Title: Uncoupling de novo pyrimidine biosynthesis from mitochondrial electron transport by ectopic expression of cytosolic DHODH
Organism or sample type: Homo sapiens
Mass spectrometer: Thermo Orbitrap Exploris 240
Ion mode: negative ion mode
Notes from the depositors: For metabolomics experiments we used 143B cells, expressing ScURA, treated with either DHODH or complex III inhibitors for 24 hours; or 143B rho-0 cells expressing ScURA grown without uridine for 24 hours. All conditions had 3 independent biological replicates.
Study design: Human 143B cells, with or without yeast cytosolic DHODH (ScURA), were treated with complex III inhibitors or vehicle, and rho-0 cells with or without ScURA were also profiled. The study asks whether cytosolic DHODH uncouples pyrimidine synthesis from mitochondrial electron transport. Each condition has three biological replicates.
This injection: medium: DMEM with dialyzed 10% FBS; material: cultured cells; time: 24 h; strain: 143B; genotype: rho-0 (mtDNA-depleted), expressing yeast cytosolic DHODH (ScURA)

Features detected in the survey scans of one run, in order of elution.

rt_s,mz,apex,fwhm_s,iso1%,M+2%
392,319.241,4.3e5,13,-,-
392,90.028,1.9e5,26,-,-
392,74.940,1.3e5,13,-,-
392,837.341,1.1e5,7,-,-
392,369.098,1.1e5,7,-,-
392,305.189,1.1e5,5,-,-
393,694.667,2.2e5,6,-,-
393,321.238,1.1e5,15,-,-
394,87.009,1.2e6,13,-,-
394,174.957,1.1e6,10,-,-
394,165.041,5.2e5,10,-,-
394,88.004,2.5e5,22,-,-
394,84.991,1.5e5,17,-,-
394,694.001,1.4e5,11,-,-
395,117.019,5.4e5,23,-,-
395,60.986,4.8e5,7,-,-
395,101.024,4.1e5,69,-,-
395,273.120,4.0e5,15,-,-
395,377.085,2.7e5,4,-,-
395,270.216,1.4e5,5,-,-
395,215.104,1.1e5,10,-,-
395,144.866,9.9e4,5,-,-
396,131.046,8.0e5,4,-,-
396,179.056,7.0e5,4,-,-
396,163.840,5.7e5,29,-,-
396,289.070,5.5e5,12,-,-
396,171.103,5.0e5,37,-,-
396,191.067,4.2e5,6,-,-
396,211.084,3.9e5,10,-,-
396,281.249,3.6e5,9,-,-
396,172.958,1.5e5,6,-,-
396,288.909,1.3e5,21,-,-
396,63.809,1.2e5,10,-,-
397,181.072,1.3e6,3,-,-
397,74.025,8.4e5,6,-,-
397,117.031,6.3e5,4,-,-
397,115.040,5.4e5,65,-,-
397,253.217,5.3e5,23,-,-
397,328.169,4.8e5,7,-,-
397,162.982,4.8e5,20,-,-
397,185.118,3.4e5,36,-,-
397,303.002,3.0e5,5,-,-
397,230.103,2.4e5,4,-,-
397,269.249,2.3e5,19,-,-
397,378.097,1.0e6,5,-,-
397,305.045,5.5e5,8,-,-
397,293.176,3.5e5,8,-,-
397,157.087,3.5e5,11,-,-
397,163.062,3.1e5,26,-,-
397,157.051,1.4e5,8,-,-
397,213.186,1.3e5,26,-,-
397,161.046,1.3e5,23,-,-
397,130.087,1.2e5,13,-,-
398,227.202,5.3e5,36,-,-
398,257.240,4.0e5,13,-,-
398,220.049,2.9e5,10,-,-
398,199.134,2.7e5,31,-,-
398,102.056,2.3e5,24,-,-
398,89.043,2.2e5,34,-,-
398,60.980,1.4e5,13,-,-
398,114.020,1.1e5,8,-,-
399,60.991,7.6e5,6,-,-
399,60.995,6.2e5,8,-,-
399,61.000,5.4e5,8,-,-
399,219.053,2.1e5,12,-,-
399,185.155,1.7e5,34,-,-
399,99.009,1.2e5,38,-,-
400,269.212,6.7e5,96,-,-
400,241.217,3.4e5,32,-,-
401,143.071,2.8e5,35,-,-
401,271.228,1.6e5,31,-,-
401,185.082,1.4e5,7,-,-
402,195.811,9.8e5,9,-,-
402,166.994,2.0e5,10,-,-
402,221.082,9.5e4,14,-,-
403,60.986,6.3e5,12,-,-
403,61.000,5.7e5,5,-,-
403,60.989,4.4e5,11,-,-
403,371.136,4.2e5,8,-,-
403,297.244,3.4e5,21,-,-
403,239.030,2.4e5,9,-,-
403,285.271,1.7e5,18,-,-
403,291.067,1.7e5,6,-,-
403,213.150,1.5e5,19,-,-
404,60.985,2.8e5,31,-,-
404,121.030,1.9e5,7,-,-
405,224.013,1.6e5,10,-,-
405,103.999,1.5e5,17,-,-
405,213.186,1.3e5,7,-,-
406,113.024,1.9e5,22,-,-
406,203.054,1.4e5,6,-,-
408,61.000,5.4e5,8,-,-
408,87.045,2.5e5,36,-,-
408,71.014,2.0e5,24,-,-
409,237.134,1.4e5,6,-,-
411,226.862,4.5e5,24,-,-
411,366.057,3.0e5,8,-,-
411,184.961,2.5e5,22,-,-
411,348.086,1.8e5,18,-,-
411,180.067,1.6e5,6,-,-
412,116.929,1.5e5,15,-,-
413,330.081,2.3e5,10,-,-
413,519.186,2.0e5,4,-,-
414,201.124,4.9e5,9,-,-
415,60.986,5.5e5,15,-,-
415,237.134,2.7e5,7,-,-
415,206.047,1.6e5,11,-,-
416,188.093,2.4e5,13,-,-
416,131.035,2.1e5,37,-,-
416,88.004,1.8e5,7,-,-
416,290.088,1.5e5,7,-,-
417,269.249,1.8e5,7,-,-
417,102.064,1.1e5,7,-,-
418,275.054,3.7e5,11,-,-
419,176.010,2.3e5,7,-,-
419,131.071,1.8e5,17,-,-
420,300.130,6.2e5,12,-,-
420,292.016,3.2e5,8,-,-
420,199.000,2.4e5,21,-,-
420,147.030,1.6e5,10,-,-
420,445.131,1.5e5,9,-,-
421,403.555,7.4e5,8,-,-
421,400.131,3.6e5,5,-,-
421,358.135,3.4e5,9,-,-
421,281.073,3.1e5,8,-,-
421,203.029,2.8e5,8,-,-
421,184.961,2.0e5,6,-,-
422,231.099,1.1e6,9,-,-
422,239.140,5.9e5,16,-,-
422,808.118,5.0e5,10,29,-
422,165.041,5.0e5,12,-,-
422,226.864,4.0e5,12,-,-
422,312.046,3.1e5,6,-,-
422,191.020,2.3e5,14,-,-
422,282.120,1.5e5,16,-,-
423,161.057,3.3e5,9,-,-
423,158.043,2.7e5,12,-,-
423,516.194,2.2e5,10,-,-
423,242.016,1.8e5,6,-,-
424,375.153,1.1e6,10,-,-
424,329.139,3.2e5,7,-,-
424,170.997,2.7e5,20,-,-
424,293.029,2.4e5,7,-,-
424,100.986,2.2e5,13,-,-
424,238.128,2.1e5,6,-,-
424,411.249,1.9e5,7,-,-
424,169.098,1.4e5,6,-,-
425,265.048,7.2e5,6,-,-
425,254.698,3.0e5,12,-,-
425,335.095,3.0e5,7,-,-
425,242.052,2.8e5,10,-,-
426,522.150,2.8e5,8,-,-
426,631.140,1.5e5,7,-,-
426,85.030,2.2e5,52,-,-
426,76.970,2.2e5,40,-,-
427,271.004,8.8e5,7,-,-
427,507.150,3.9e5,8,-,-
427,364.091,1.7e5,8,-,-
427,116.072,1.3e5,12,-,-
428,249.022,4.9e5,7,-,-
428,528.106,3.7e5,7,-,-
428,639.216,1.5e5,7,-,-
429,506.125,5.3e5,7,-,-
429,237.134,2.5e5,10,-,-
429,171.066,1.9e5,18,-,-
429,224.166,1.7e5,26,-,-
429,269.249,1.6e5,28,-,-
429,166.994,1.3e5,8,-,-
430,60.999,6.1e5,4,-,-
430,185.082,1.5e5,7,-,-
431,638.213,7.0e5,8,-,-
431,304.071,5.3e5,10,-,-
431,126.003,3.9e5,10,-,-
431,763.228,2.8e5,7,-,-
431,436.112,2.5e5,6,-,-
431,318.003,2.3e5,8,-,-
431,124.009,1.8e5,4,-,-
432,165.019,9.6e5,14,-,-
432,319.093,1.4e5,7,-,-
434,78.959,5.6e5,11,-,-
434,575.198,4.2e5,10,-,-
434,121.029,2.1e5,17,-,-
434,632.256,1.9e5,17,-,-
434,181.027,1.5e5,5,-,-
435,71.014,3.7e5,22,-,-
435,102.056,1.9e5,8,-,-
436,832.301,3.7e5,8,-,-
436,241.072,2.7e5,10,-,-
436,226.049,2.5e5,10,-,-
436,187.061,1.2e5,11,-,-
437,513.198,6.2e5,9,-,-
437,292.072,3.6e5,10,-,-
437,597.180,3.4e5,8,-,-
437,442.124,2.3e5,7,-,-
437,307.060,1.9e5,10,-,-
437,693.262,1.5e5,7,-,-
438,192.988,6.7e5,10,-,-
438,242.080,4.7e5,15,-,-
438,423.156,2.1e5,12,-,-
438,429.112,2.0e5,4,-,-
